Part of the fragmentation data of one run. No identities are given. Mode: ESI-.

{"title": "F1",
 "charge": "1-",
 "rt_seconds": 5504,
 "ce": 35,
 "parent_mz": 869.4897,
 "data": [[591.2951, 100], [397.2557, 82], [379.1586, 77], [609.2330, 49], [657.0728, 46], [675.1202, 35], [590.6802, 17], [415.2558, 14], [851.1544, 6], [287.0963, 6], [305.0322, 5], [639.4312, 3], [361.2398, 2], [495.2462, 2], [319.0795, 2], [355.1533, 2], [443.4252, 2], [465.0569, 2]]}

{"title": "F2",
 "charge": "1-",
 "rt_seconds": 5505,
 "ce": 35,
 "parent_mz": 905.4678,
 "data": [[869.1035, 100], [397.1195, 24], [591.0714, 19], [885.8834, 17], [675.1181, 10], [657.2128, 9], [886.8020, 8], [636.0976, 8], [887.7682, 8], [323.1921, 6], [609.5936, 5], [379.2783, 5], [586.7966, 5], [333.1869, 4], [567.3293, 4], [774.2693, 4], [861.2485, 4], [343.1906, 3]]}

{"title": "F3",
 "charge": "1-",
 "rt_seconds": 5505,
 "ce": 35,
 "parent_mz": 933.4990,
 "data": [[639.2698, 100], [915.2692, 76], [530.7376, 48], [835.0707, 39], [677.2372, 35], [915.9997, 31], [867.0519, 27], [343.9294, 21], [878.4955, 18], [906.4652, 18], [738.2391, 16], [869.3907, 14], [385.4520, 14]]}

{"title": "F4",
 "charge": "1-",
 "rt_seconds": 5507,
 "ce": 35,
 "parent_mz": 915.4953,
 "data": [[487.4232, 100], [871.3273, 87], [827.7553, 72], [681.4767, 70], [879.1328, 68], [854.9848, 64], [731.4592, 58], [839.9394, 57], [880.2498, 51], [639.4565, 42], [895.3481, 31], [852.4672, 30], [869.1031, 14]]}

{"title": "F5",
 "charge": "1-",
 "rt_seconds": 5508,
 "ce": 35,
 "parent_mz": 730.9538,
 "data": [[684.2222, 100], [330.8332, 79], [281.0016, 65], [713.6870, 60], [481.1154, 53], [687.4850, 38], [691.3327, 38], [325.3936, 36], [597.5228, 30], [633.1345, 28], [381.2322, 27], [412.9452, 26], [649.8705, 26], [469.0336, 24], [666.1896, 22], [515.1926, 22], [531.0968, 22], [565.8078, 19]]}

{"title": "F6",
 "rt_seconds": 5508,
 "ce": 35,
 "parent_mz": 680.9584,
 "data": [[281.1322, 100], [636.1624, 96], [663.5738, 87], [481.0161, 55], [634.1673, 50], [635.0303, 46], [315.1860, 36], [477.3033, 32], [449.3544, 30], [546.2555, 30], [431.1054, 28], [531.0399, 27], [380.8691, 25], [334.8569, 23], [620.4247, 21], [649.1541, 21], [393.2517, 21], [659.2629, 20]]}

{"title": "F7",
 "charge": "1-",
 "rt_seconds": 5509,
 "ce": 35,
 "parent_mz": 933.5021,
 "data": [[874.0222, 100], [887.6745, 88], [510.3263, 53], [555.4965, 48], [889.0897, 45], [867.0873, 45], [423.6501, 40], [453.5388, 37], [801.5981, 32], [815.5023, 32], [567.4373, 32], [693.8129, 30], [869.0489, 29]]}

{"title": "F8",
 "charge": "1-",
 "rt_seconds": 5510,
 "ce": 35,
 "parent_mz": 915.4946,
 "data": [[371.2430, 100], [869.5234, 80], [883.6275, 69], [702.2905, 61], [897.5081, 56], [683.2450, 45], [876.8700, 41], [894.8787, 36], [846.5818, 34], [878.9622, 34], [786.9533, 31], [623.0203, 28], [686.5190, 25]]}

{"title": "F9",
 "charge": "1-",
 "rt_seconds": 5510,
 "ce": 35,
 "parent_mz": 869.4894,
 "data": [[592.1660, 100], [658.1284, 82], [397.1750, 79], [379.1912, 68], [591.1109, 51], [610.2009, 45], [676.2067, 43], [380.1457, 36], [277.2635, 35], [398.0781, 34], [609.2422, 23], [657.0240, 19], [675.0969, 15], [415.2053, 12], [605.4195, 8], [361.1703, 8], [416.3165, 8], [443.8257, 7]]}

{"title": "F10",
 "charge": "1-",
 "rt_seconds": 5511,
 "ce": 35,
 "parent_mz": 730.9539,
 "data": [[281.0463, 100], [331.0988, 67], [666.2585, 61], [687.1505, 43], [684.2880, 42], [712.0414, 42], [219.0088, 37], [318.9449, 36], [686.2337, 35], [279.3361, 33], [500.5983, 32], [671.3002, 29], [430.9174, 28], [249.1484, 28], [585.4318, 28], [556.3204, 26], [713.4312, 25], [683.5704, 22]]}

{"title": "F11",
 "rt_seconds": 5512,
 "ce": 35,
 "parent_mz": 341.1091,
 "data": [[323.2449, 100], [179.0310, 36], [279.2581, 34], [297.2862, 24], [183.0407, 14], [184.0972, 14], [322.2139, 10], [324.7021, 10], [118.8586, 6], [184.9704, 6], [294.9833, 5], [142.9188, 5], [113.0189, 5], [281.2911, 4], [130.9919, 3], [199.0620, 3], [255.1523, 3], [310.8741, 3]]}

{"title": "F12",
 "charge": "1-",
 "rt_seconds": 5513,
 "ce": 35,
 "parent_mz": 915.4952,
 "data": [[685.2692, 100], [880.1501, 89], [866.4277, 73], [417.2411, 63], [426.2571, 63], [664.3080, 45], [560.1018, 35], [661.8256, 33], [869.7565, 31], [704.6992, 28], [880.8768, 24], [835.7846, 24], [834.3842, 22]]}

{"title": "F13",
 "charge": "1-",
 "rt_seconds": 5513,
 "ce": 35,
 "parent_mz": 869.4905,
 "data": [[592.2690, 100], [397.1514, 95], [379.1052, 82], [591.1865, 66], [380.2024, 64], [398.2762, 55], [676.1780, 54], [610.2518, 36], [658.0911, 36], [609.2612, 28], [415.2114, 21], [657.0744, 16], [416.2602, 14], [674.7829, 13], [658.7111, 8], [675.5327, 8], [300.9099, 6], [490.3401, 6]]}

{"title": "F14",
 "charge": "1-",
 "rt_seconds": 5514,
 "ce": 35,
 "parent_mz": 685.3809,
 "data": [[277.2222, 100], [278.3180, 46], [512.9690, 39], [638.8611, 32], [279.1546, 27], [666.6808, 23], [620.9495, 19], [667.4136, 16], [415.0516, 14], [253.0546, 11], [424.3064, 9], [343.9803, 9], [459.4478, 7], [539.1977, 7], [581.3726, 7], [639.6099, 7], [369.3000, 7], [513.6029, 7]]}

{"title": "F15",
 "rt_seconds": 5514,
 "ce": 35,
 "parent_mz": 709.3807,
 "data": [[279.2704, 100], [447.3021, 13], [663.2360, 10], [664.6957, 2], [690.3702, 1], [662.5138, 1], [249.2874, 1]]}

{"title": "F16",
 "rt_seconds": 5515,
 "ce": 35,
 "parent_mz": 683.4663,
 "data": [[279.2927, 100], [423.2433, 76], [253.3000, 71], [665.3487, 54], [647.1906, 45], [625.6193, 34], [580.0056, 33], [565.2629, 32], [637.0869, 32], [579.0204, 31], [464.7440, 29], [577.3640, 29], [653.3444, 28], [535.4417, 28], [395.2722, 28], [541.6654, 26], [343.0845, 24], [638.7372, 23]]}

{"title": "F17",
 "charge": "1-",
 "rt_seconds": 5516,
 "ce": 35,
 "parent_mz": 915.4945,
 "data": [[898.3807, 100], [870.2147, 40], [872.4510, 21], [851.9494, 15], [592.4567, 14], [674.7125, 10], [661.1824, 8], [900.7822, 8], [664.9727, 6], [602.5900, 5]]}

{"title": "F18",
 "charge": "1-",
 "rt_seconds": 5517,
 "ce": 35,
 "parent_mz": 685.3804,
 "data": [[277.1991, 100], [639.0456, 71], [278.2632, 41], [513.0840, 40], [667.3577, 27], [279.3075, 24], [255.2993, 19], [423.2693, 19], [621.0621, 13], [595.1722, 12], [624.3428, 11], [453.4701, 11], [425.3698, 10], [469.1396, 9], [623.1966, 8], [670.2223, 8], [505.1276, 6], [665.8890, 6]]}

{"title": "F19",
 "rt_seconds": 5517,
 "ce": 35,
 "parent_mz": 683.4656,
 "data": [[277.3068, 100], [255.3005, 48], [639.3318, 14], [599.2106, 11], [423.3934, 11], [370.3835, 10], [279.2219, 9], [665.0056, 9], [623.4274, 8], [579.4680, 7], [343.0396, 6], [605.3199, 6], [535.4473, 6], [663.3740, 6], [665.9053, 6], [341.1724, 5], [647.6403, 5], [513.0871, 5]]}

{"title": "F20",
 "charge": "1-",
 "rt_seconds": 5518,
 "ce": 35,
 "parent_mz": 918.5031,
 "data": [[658.0441, 100], [899.8795, 71], [724.3043, 68], [640.0504, 63], [699.2222, 62], [464.2590, 50], [898.7963, 46], [786.7814, 46], [769.7723, 39], [404.1816, 37], [496.1604, 36], [652.1735, 31], [722.1217, 31], [853.0041, 25], [830.4074, 24], [736.3010, 22], [900.7515, 20], [588.2054, 20]]}

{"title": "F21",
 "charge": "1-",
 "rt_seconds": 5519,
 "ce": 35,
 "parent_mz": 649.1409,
 "data": [[605.2664, 100], [631.5663, 19], [604.6181, 14], [630.4908, 10], [563.1804, 8], [603.5195, 7], [607.3836, 4], [573.1263, 4], [594.3693, 3], [612.6616, 3], [367.4189, 3], [485.5424, 3], [617.3753, 3], [514.9581, 3], [565.1276, 3], [568.3382, 2], [523.4986, 2], [588.0726, 2]]}

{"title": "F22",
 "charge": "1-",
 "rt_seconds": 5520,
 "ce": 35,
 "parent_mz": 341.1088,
 "data": [[323.3339, 100], [179.0454, 37], [297.1218, 34], [322.7214, 21], [184.0709, 14], [325.3263, 13], [113.0539, 11], [161.0439, 9], [184.9804, 7], [143.0129, 6], [199.0407, 6], [100.9314, 5], [131.0389, 5], [211.2052, 4], [299.2874, 4], [281.8979, 4], [119.0302, 4], [283.2448, 3]]}

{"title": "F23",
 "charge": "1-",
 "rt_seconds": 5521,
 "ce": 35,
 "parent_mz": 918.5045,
 "data": [[650.6408, 100], [874.2766, 86], [838.3425, 86], [594.0500, 55], [756.4155, 53], [749.9823, 48], [746.4282, 43], [830.6885, 41], [706.6646, 39], [662.5782, 39], [566.2858, 39], [833.7538, 38], [658.3538, 36], [886.3702, 34], [638.2299, 33], [744.5480, 24], [903.3571, 22]]}

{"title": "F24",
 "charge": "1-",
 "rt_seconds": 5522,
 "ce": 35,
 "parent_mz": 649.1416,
 "data": [[605.1606, 100], [631.4489, 13], [630.7809, 10], [594.8541, 8], [589.4273, 7], [573.2634, 6], [603.6423, 5], [588.0798, 5], [451.4410, 5], [602.2492, 5], [587.3923, 4], [471.4174, 4], [318.9401, 4], [339.1262, 3], [310.9622, 3], [583.0063, 3], [485.5331, 3], [317.8324, 3]]}

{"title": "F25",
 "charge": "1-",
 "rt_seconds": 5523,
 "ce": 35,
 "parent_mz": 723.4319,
 "data": [[704.9288, 100], [705.5736, 81], [277.2395, 66], [256.2928, 61], [679.0699, 52], [576.6943, 41], [687.5942, 27], [549.6904, 25], [663.6375, 25], [293.2861, 21], [493.5266, 19], [487.4222, 19], [567.3979, 17], [469.5092, 17], [624.2264, 17], [599.1393, 17], [484.4037, 17], [695.3914, 16]]}

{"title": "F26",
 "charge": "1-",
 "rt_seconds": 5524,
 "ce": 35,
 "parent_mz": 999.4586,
 "data": [[805.3094, 100], [869.7246, 74], [834.3861, 52], [309.3255, 51], [895.1425, 48], [687.7714, 46], [956.2134, 46], [742.8363, 45], [736.9163, 39], [823.1263, 35], [955.2070, 35], [856.9020, 32], [932.7900, 28], [491.4644, 28]]}

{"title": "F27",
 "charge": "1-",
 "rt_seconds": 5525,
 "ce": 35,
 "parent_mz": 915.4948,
 "data": [[821.3846, 100], [545.4725, 58], [902.4941, 54], [882.0414, 42], [728.7987, 32], [829.0462, 30], [485.2402, 28], [873.1461, 20], [868.8895, 20], [726.4211, 16], [611.1459, 16], [556.4296, 16]]}

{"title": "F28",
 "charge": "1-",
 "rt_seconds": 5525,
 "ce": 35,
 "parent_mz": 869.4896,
 "data": [[592.3669, 100], [593.3759, 93], [380.1771, 91], [399.3177, 74], [379.1876, 64], [398.0712, 56], [397.1097, 55], [611.2833, 39], [825.4115, 34], [658.9724, 31], [258.9884, 27], [277.2647, 27], [278.1950, 26], [833.3821, 25], [677.1743, 25], [657.4279, 24], [658.3250, 23], [610.3958, 21]]}

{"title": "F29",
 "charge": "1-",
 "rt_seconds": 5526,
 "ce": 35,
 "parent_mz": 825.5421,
 "data": [[765.3780, 100], [781.2822, 11], [805.0480, 8], [575.0518, 3], [779.6586, 3], [277.2016, 2], [787.3799, 2], [806.2718, 2], [479.1629, 2], [743.0728, 2], [790.5715, 1], [782.0045, 1], [495.2805, 1], [694.0256, 1]]}

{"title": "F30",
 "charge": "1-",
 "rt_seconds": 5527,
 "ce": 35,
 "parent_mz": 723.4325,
 "data": [[705.5975, 100], [469.5148, 45], [704.9470, 38], [277.3418, 32], [694.8585, 25], [679.2491, 16], [461.3585, 15], [509.4811, 15], [463.5609, 12], [239.1694, 12], [663.7291, 11], [391.3265, 11], [444.9031, 9], [211.1374, 9], [621.3289, 9], [639.2675, 9], [609.4544, 9], [625.4772, 8]]}

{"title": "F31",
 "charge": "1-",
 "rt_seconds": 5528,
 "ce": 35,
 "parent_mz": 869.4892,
 "data": [[593.4350, 100], [592.4890, 90], [659.2630, 57], [397.4246, 53], [398.1341, 41], [610.4428, 37], [379.1412, 31], [658.2058, 27], [591.3137, 26], [380.1680, 23], [381.1106, 22], [277.2046, 21], [676.2919, 20], [827.3670, 20], [677.1889, 17], [399.3876, 17], [773.3259, 16], [747.1783, 14]]}

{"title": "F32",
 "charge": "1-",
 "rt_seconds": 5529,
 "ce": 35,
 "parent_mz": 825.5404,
 "data": [[765.3986, 100], [747.3774, 4], [807.2524, 4], [536.6152, 3], [766.0273, 3], [805.0466, 3], [790.2430, 3], [762.0959, 3], [788.9962, 2], [781.3568, 2], [277.3133, 2], [655.2877, 2], [721.6503, 2], [787.7034, 1], [806.2022, 1], [513.2418, 1], [283.0052, 1], [760.9394, 1]]}

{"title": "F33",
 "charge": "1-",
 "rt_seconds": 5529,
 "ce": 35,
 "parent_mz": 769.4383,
 "data": [[751.5753, 100], [711.5309, 84], [715.5488, 80], [748.8594, 73], [665.2266, 71], [750.7678, 68], [279.2281, 60], [638.5815, 48], [704.0802, 46], [725.3391, 45], [281.3268, 44], [669.3317, 39], [491.3528, 39], [684.8045, 36], [709.5668, 35], [566.6735, 34], [413.6515, 34], [693.5081, 33]]}

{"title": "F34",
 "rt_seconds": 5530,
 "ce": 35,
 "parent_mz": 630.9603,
 "data": [[431.0918, 100], [330.9118, 54], [612.4948, 53], [613.3992, 48], [584.1981, 44], [380.8825, 42], [562.9836, 40], [280.1635, 36], [281.1218, 34], [447.3044, 32], [319.1761, 28], [511.1592, 25], [570.4034, 24], [199.0877, 23], [526.6255, 22], [468.8019, 17], [572.7761, 17], [592.3210, 15]]}

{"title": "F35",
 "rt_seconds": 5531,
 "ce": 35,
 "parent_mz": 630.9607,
 "data": [[563.2101, 100], [381.0939, 99], [431.0293, 85], [612.5777, 79], [280.9836, 65], [331.0024, 64], [319.0544, 54], [613.3707, 49], [199.1199, 35], [598.3398, 31], [458.6642, 30], [269.1272, 28], [608.7872, 27], [586.0582, 26], [297.0375, 26], [571.7127, 25], [416.2698, 24], [615.5622, 21]]}

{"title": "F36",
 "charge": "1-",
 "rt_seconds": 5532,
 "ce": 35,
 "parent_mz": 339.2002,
 "data": [[182.9547, 100], [321.2967, 25], [295.3535, 17], [184.0342, 9], [198.0897, 7], [277.3386, 6], [169.9676, 5], [293.2548, 4], [281.3522, 4], [279.3071, 4], [197.1179, 4], [323.3613, 3], [239.0766, 3], [311.3605, 2], [267.2040, 2], [324.2792, 2], [251.0877, 2], [268.9080, 1]]}

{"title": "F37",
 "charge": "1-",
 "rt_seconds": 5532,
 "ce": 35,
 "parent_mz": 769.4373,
 "data": [[751.5472, 100], [639.5036, 66], [367.4124, 61], [707.2827, 58], [505.1476, 48], [709.4675, 44], [724.9678, 43], [331.3451, 40], [667.7119, 33], [697.0084, 29], [516.4398, 29], [425.1592, 28], [662.2439, 27], [552.7999, 26], [497.4489, 26], [700.3693, 23], [565.3723, 21], [665.4998, 20]]}

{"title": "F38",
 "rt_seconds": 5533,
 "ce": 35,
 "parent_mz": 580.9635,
 "data": [[563.4026, 100], [537.7048, 46], [521.5374, 32], [535.3234, 32], [536.4725, 31], [331.0591, 30], [518.3870, 20], [562.6049, 18], [381.0879, 16], [519.0884, 13], [393.1843, 11], [281.1708, 11], [319.1703, 11], [561.0068, 11], [507.3311, 10], [475.9073, 10], [534.2830, 10], [516.0071, 10]]}

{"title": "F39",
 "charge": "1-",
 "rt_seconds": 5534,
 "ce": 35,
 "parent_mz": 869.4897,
 "data": [[591.2137, 100], [397.2117, 92], [379.1624, 57], [609.1896, 54], [657.1255, 48], [674.9964, 41], [277.3000, 32], [415.2263, 12], [305.1913, 7], [287.2212, 7], [300.9651, 3], [851.7435, 3], [499.3403, 3], [656.4465, 2], [675.6876, 2], [319.2588, 2], [547.2616, 2], [443.2834, 2]]}

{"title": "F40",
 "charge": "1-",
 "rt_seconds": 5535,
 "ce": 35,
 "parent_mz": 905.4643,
 "data": [[869.1887, 100], [591.3306, 31], [379.2366, 12], [657.2224, 12], [609.1494, 11], [397.2391, 10], [885.9815, 9], [887.0817, 9], [759.4726, 6], [870.1623, 6], [873.5264, 5], [405.4190, 5], [860.8030, 5], [415.1538, 4], [398.3183, 4], [848.5153, 4], [683.7059, 4], [277.2679, 3]]}

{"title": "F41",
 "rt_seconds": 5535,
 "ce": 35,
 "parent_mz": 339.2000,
 "data": [[183.0627, 100], [321.3519, 22], [295.2870, 15], [198.1175, 10], [184.0284, 8], [323.2736, 6], [170.0023, 4], [324.3913, 3], [271.3190, 3], [225.1638, 3], [196.9944, 3], [239.1631, 2], [254.7840, 2], [277.2104, 2], [226.0105, 2], [279.3189, 1], [267.2448, 1], [306.1724, 1]]}

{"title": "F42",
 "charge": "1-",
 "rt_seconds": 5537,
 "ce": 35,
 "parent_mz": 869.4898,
 "data": [[591.1727, 100], [397.1776, 76], [379.1714, 59], [656.9798, 52], [609.1755, 44], [277.2466, 38], [675.0771, 34], [415.2266, 20], [305.1885, 7], [361.1445, 5], [287.1236, 4], [301.0948, 3], [809.6235, 3], [499.1119, 3], [675.7153, 3], [851.6705, 2], [674.4103, 2], [565.4460, 2]]}

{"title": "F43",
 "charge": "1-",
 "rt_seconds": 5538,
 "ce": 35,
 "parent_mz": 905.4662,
 "data": [[869.0698, 100], [675.2176, 16], [591.4719, 14], [397.0367, 11], [609.0967, 10], [657.3132, 7], [773.1518, 4], [885.7344, 4], [843.1972, 4], [859.3925, 4], [415.2993, 3], [819.1679, 3], [869.6904, 3], [681.7667, 3], [748.4971, 3], [715.9378, 2], [726.1109, 2], [437.4920, 2]]}

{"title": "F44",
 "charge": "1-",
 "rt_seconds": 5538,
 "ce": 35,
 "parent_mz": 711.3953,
 "data": [[279.2295, 100], [280.2649, 75], [665.1633, 33], [448.2556, 10], [447.3789, 8], [281.2077, 8], [433.2964, 5], [249.2686, 4], [484.8595, 4], [693.4339, 3], [449.4122, 3], [651.3515, 3], [652.7580, 3], [675.1337, 2], [692.4022, 2], [676.4621, 2], [666.6741, 1], [430.3933, 1]]}

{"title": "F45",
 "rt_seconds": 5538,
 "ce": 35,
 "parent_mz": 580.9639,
 "data": [[563.5919, 100], [562.5788, 79], [521.3553, 61], [519.5162, 57], [269.2407, 38], [280.9572, 36], [507.0870, 30], [535.3271, 27], [331.1025, 26], [381.1182, 20], [544.4241, 20], [518.7665, 16], [318.9111, 16], [467.1309, 15], [516.9340, 13], [368.1869, 13], [385.0783, 13], [550.4215, 12]]}

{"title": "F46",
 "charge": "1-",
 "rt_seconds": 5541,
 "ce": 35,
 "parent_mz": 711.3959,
 "data": [[280.2756, 100], [279.3233, 92], [665.2968, 69], [448.3290, 20], [447.2159, 9], [249.3092, 7], [637.1451, 3], [692.5677, 3], [415.2054, 2], [433.2355, 2], [429.0511, 2], [693.2951, 2], [523.5197, 2], [549.7663, 2], [468.9573, 2], [681.0770, 1], [651.5087, 1], [627.4499, 1]]}

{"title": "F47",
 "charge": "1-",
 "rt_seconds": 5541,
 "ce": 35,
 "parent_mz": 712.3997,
 "data": [[666.2053, 100], [280.3131, 78], [279.3361, 69], [281.2693, 34], [448.3539, 27], [665.5963, 24], [449.4916, 18], [433.1037, 11], [651.4985, 11], [575.2884, 10], [693.0993, 10], [460.1553, 9], [692.0365, 9], [585.6267, 8], [218.9399, 8], [491.5385, 6], [668.4379, 5], [676.0912, 5]]}

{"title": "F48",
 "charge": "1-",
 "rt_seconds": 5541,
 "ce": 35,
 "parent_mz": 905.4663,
 "data": [[870.1719, 100], [886.0256, 32], [397.1400, 22], [802.5667, 15], [592.3583, 14], [398.1697, 11], [887.3495, 11], [591.1364, 11], [657.2780, 10], [547.9661, 10], [378.7978, 10], [746.2259, 8], [675.0969, 8], [789.7204, 6], [828.4633, 6], [901.4868, 6], [775.3249, 5], [863.2475, 5]]}

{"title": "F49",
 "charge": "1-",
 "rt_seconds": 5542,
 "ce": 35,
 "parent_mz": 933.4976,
 "data": [[517.3680, 100], [717.8301, 80], [916.0552, 76], [601.1377, 72], [868.9575, 72], [651.5134, 66], [319.2915, 51], [890.1795, 48], [743.5062, 45], [593.6509, 45], [905.1890, 42], [765.5167, 35]]}

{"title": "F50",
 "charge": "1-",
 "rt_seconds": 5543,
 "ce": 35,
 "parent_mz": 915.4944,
 "data": [[869.4052, 100], [897.5714, 54], [503.5356, 39], [640.6372, 29], [810.9816, 22], [883.5879, 19], [859.8430, 16], [300.3267, 14], [878.4286, 13], [343.0159, 12], [703.2603, 12], [727.5800, 10], [597.3051, 10], [337.3386, 9], [879.6563, 8]]}

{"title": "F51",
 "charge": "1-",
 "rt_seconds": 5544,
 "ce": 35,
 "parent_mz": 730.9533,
 "data": [[713.6600, 100], [281.0836, 79], [467.4953, 64], [331.1437, 63], [530.9058, 53], [381.1831, 39], [694.3389, 38], [495.3322, 33], [684.3000, 31], [446.4673, 30], [716.5663, 29], [669.5228, 28], [580.7946, 27], [431.0381, 27], [471.4469, 23], [632.6026, 22], [656.3849, 21], [683.2956, 21]]}

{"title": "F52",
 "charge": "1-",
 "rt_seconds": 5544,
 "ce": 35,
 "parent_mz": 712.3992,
 "data": [[666.1480, 100], [279.2101, 36], [280.3240, 33], [281.2847, 22], [665.0576, 15], [693.0186, 8], [459.4919, 7], [448.4533, 6], [433.3158, 6], [434.2472, 6], [668.0368, 4], [488.6692, 4], [330.7198, 3], [550.1525, 3], [621.9250, 3], [666.7680, 3], [473.3155, 2], [475.8198, 2]]}

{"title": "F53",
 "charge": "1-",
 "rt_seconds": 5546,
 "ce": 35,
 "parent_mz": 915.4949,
 "data": [[897.2902, 100], [870.9742, 96], [783.7111, 79], [804.8316, 74], [813.3243, 74], [692.0859, 71], [847.6921, 68], [869.6336, 66], [325.2808, 65], [868.9105, 63], [769.4410, 60], [677.5064, 57], [785.3808, 51], [509.4620, 51], [855.3574, 46], [883.5256, 45], [854.0419, 34]]}

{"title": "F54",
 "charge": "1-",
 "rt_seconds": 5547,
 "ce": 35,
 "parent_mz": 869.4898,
 "data": [[397.2012, 100], [592.1708, 81], [379.1995, 61], [591.1630, 50], [610.2591, 45], [675.6251, 43], [380.2907, 40], [658.2718, 33], [398.1733, 33], [278.3358, 31], [609.2172, 23], [277.2360, 22], [852.6932, 15], [415.2390, 13], [676.3868, 12], [657.4338, 9], [836.3815, 8], [851.5949, 8]]}

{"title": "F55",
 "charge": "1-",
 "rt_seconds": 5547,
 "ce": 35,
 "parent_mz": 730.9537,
 "data": [[268.8483, 100], [331.0546, 94], [380.9985, 69], [281.0654, 64], [669.1307, 54], [712.6308, 52], [685.5774, 51], [431.3269, 49], [467.3481, 42], [543.1489, 41], [480.9977, 38], [367.2248, 38], [690.8781, 33], [655.7592, 33], [581.1260, 33], [684.3190, 31], [590.1450, 27], [460.1102, 26]]}

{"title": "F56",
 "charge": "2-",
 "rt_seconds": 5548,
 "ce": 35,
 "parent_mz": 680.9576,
 "data": [[663.0182, 100], [636.6522, 62], [381.1248, 57], [481.0607, 53], [605.1761, 53], [634.5189, 51], [621.1493, 49], [618.5065, 47], [653.4499, 44], [280.4333, 43], [619.3255, 43], [369.1257, 40], [423.3935, 40], [451.4529, 40], [637.9150, 38], [330.9886, 36], [281.2224, 30], [606.7086, 28]]}

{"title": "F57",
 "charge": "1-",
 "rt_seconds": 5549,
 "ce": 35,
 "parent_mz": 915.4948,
 "data": [[870.7194, 100], [356.2051, 60], [830.3881, 54], [897.8582, 43], [660.0576, 43], [877.3298, 32], [563.4370, 29]]}

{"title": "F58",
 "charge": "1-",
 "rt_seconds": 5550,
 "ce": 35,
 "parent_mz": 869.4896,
 "data": [[592.2541, 100], [397.2307, 93], [379.1209, 83], [591.1033, 79], [398.1264, 70], [277.2864, 64], [658.0648, 59], [676.0452, 58], [609.2669, 57], [380.1324, 41], [610.3176, 36], [675.0736, 21], [657.0594, 17], [415.1766, 14], [472.4727, 9], [676.6590, 8], [361.3020, 8], [416.3474, 7]]}

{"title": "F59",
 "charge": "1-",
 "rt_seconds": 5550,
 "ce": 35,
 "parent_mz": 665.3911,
 "data": [[249.1269, 100], [433.1455, 76], [197.1984, 67], [415.2465, 46], [647.4943, 39], [621.3491, 38], [605.3764, 27], [401.3698, 23], [429.3635, 22], [369.3807, 19], [385.1011, 17], [603.3394, 16], [618.7341, 15], [485.1285, 13], [447.5430, 12], [619.3755, 9], [591.3355, 9], [343.1712, 9]]}

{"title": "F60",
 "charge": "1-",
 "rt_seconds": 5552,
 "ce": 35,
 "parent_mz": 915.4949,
 "data": [[862.7225, 100], [673.6010, 90], [854.7907, 39], [878.5751, 36], [849.0233, 24], [898.6696, 20], [870.4330, 18]]}

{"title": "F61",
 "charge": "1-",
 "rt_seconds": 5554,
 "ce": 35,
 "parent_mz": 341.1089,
 "data": [[323.2953, 100], [178.9607, 45], [297.2115, 44], [279.1793, 42], [183.0899, 29], [325.1939, 20], [184.0361, 19], [322.6589, 19], [295.2140, 16], [185.1302, 11], [143.0943, 8], [113.0468, 7], [160.9312, 7], [313.1940, 6], [283.3425, 6], [213.0125, 5], [239.1795, 5], [241.2388, 5]]}

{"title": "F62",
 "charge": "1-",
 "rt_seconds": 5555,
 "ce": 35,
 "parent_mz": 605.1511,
 "data": [[269.0643, 100], [563.2186, 60], [473.1080, 30], [545.2653, 30], [311.1658, 5], [443.1199, 4], [455.1401, 2], [587.0533, 2], [270.1208, 1]]}

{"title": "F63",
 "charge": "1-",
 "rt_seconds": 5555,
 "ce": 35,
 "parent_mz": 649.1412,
 "data": [[605.2252, 100], [631.3434, 18], [630.4387, 6], [626.9383, 4], [561.6123, 4], [603.9647, 4], [565.5290, 3], [613.7317, 3], [566.5314, 3], [569.4234, 3], [521.7002, 3], [602.6542, 3], [617.1448, 3], [355.4149, 2], [586.6669, 2], [541.1497, 2], [407.7336, 2], [641.2221, 2]]}

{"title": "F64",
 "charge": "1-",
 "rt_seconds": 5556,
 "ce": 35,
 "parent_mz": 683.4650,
 "data": [[277.3153, 100], [279.2875, 16], [655.4122, 14], [637.3557, 12], [665.1699, 11], [447.1763, 9], [623.2283, 9], [261.2484, 7], [253.2386, 7], [638.8148, 7], [281.0547, 5], [647.4850, 5], [343.3359, 5], [611.6661, 4], [525.3929, 4], [537.6348, 4], [551.0161, 4], [421.4340, 4]]}

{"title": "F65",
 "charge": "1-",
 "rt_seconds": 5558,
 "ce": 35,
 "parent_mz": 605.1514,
 "data": [[268.9801, 100], [563.1957, 61], [473.1254, 36], [545.2176, 28], [311.1130, 4], [443.1414, 4], [455.2286, 2], [587.5395, 2], [561.3335, 1]]}

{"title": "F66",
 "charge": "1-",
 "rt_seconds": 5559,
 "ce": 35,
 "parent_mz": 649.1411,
 "data": [[605.1383, 100], [587.5546, 7], [631.5203, 5], [565.0766, 5], [591.5043, 5], [607.3474, 4], [629.0696, 4], [477.3870, 4], [604.0799, 3], [567.4198, 3], [479.4489, 2], [476.2504, 2], [588.4125, 2], [419.1532, 2], [511.4891, 2], [583.0016, 2], [395.4560, 2], [551.2378, 2]]}

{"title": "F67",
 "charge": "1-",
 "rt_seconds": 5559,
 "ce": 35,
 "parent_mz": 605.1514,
 "data": [[270.1571, 100], [564.2497, 99], [269.0635, 79], [546.0587, 62], [474.2430, 49], [563.1140, 10], [588.0738, 10], [444.2531, 7], [473.2614, 7], [312.1152, 6], [569.7895, 4], [549.9819, 4], [561.5949, 3], [531.2642, 3], [591.6518, 3], [515.5750, 3], [486.4957, 2], [455.1257, 2]]}

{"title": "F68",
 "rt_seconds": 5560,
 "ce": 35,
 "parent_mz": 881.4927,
 "data": [[603.2681, 100], [397.1440, 55], [621.3785, 44], [277.2913, 31], [837.3854, 24], [657.2678, 17], [312.8613, 16], [863.5568, 11], [379.2755, 10], [820.6658, 9], [415.2522, 8], [779.7114, 7], [581.0808, 7], [849.0156, 7], [387.4198, 7], [699.4947, 6], [674.9779, 6], [399.2980, 6]]}

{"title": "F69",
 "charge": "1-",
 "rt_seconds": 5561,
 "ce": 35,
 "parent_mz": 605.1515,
 "data": [[564.2019, 100], [269.0946, 97], [270.1037, 92], [474.1305, 69], [546.1719, 49], [563.1865, 20], [444.2388, 12], [473.1299, 10], [312.2068, 9], [587.5370, 9], [544.7911, 6], [588.2689, 6], [456.1954, 5], [561.5991, 4], [559.7594, 3], [403.0240, 3], [347.3882, 3], [311.0972, 3]]}

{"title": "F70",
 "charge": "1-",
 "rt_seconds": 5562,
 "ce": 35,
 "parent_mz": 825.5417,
 "data": [[765.5232, 100], [804.9085, 7], [779.6769, 5], [807.7270, 5], [277.2198, 4], [737.8173, 3], [300.9286, 2], [778.5860, 2], [401.0916, 2], [409.2177, 2], [806.0250, 2], [789.0792, 2], [654.9603, 2], [365.4444, 2], [624.9289, 2], [678.9763, 1], [763.4175, 1], [557.5087, 1]]}

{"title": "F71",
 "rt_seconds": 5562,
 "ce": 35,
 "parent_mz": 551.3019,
 "data": [[431.3648, 100], [533.4402, 41], [489.5098, 30], [483.4642, 12], [507.5656, 11], [413.3684, 11], [506.4111, 10], [467.3326, 10], [405.2235, 8], [491.3548, 7], [415.4695, 6], [285.3356, 6], [349.1689, 6], [534.2278, 6], [531.0864, 5], [515.3827, 4], [267.0840, 4], [303.3425, 4]]}

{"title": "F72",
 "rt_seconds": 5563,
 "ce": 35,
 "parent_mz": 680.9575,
 "data": [[634.9860, 100], [636.2172, 81], [331.0885, 73], [637.6922, 58], [211.0574, 58], [249.2930, 54], [430.2657, 50], [448.2402, 41], [447.2888, 33], [381.2327, 31], [662.5169, 29], [279.1837, 28], [250.2467, 27], [605.3685, 20], [644.5306, 20], [580.4009, 20], [337.1644, 16], [531.1104, 16]]}

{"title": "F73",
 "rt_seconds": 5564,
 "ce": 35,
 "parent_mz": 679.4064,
 "data": [[635.2279, 100], [211.1451, 64], [249.1763, 59], [447.1317, 52], [429.3019, 28], [661.4659, 26], [485.1485, 11], [253.1818, 9], [605.4266, 9], [633.2762, 7], [621.6879, 6], [619.7868, 6], [415.4980, 6], [594.6380, 5], [607.6953, 5], [643.3741, 5], [616.9628, 5], [581.6109, 5]]}

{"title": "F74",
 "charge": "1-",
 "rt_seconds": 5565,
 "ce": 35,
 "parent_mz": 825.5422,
 "data": [[765.3577, 100], [804.9754, 8], [279.2478, 7], [781.0822, 5], [779.0027, 4], [519.5903, 3], [725.6522, 3], [513.5353, 2], [631.4529, 2], [761.0173, 2], [503.3735, 2], [707.8152, 2], [791.7847, 2], [740.9653, 2], [563.4233, 2], [252.9893, 1], [807.2866, 1], [715.3790, 1]]}

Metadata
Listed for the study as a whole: Petroselinum crispum, blank sample
Acquired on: LTQ-FT (Thermo Fisher Scientific)
Sample: treatment: greenhouse grown, 15N labeled; tissue: shoot; cultivar: Paramount
Title: LC-MS analysis of parsley
Accession: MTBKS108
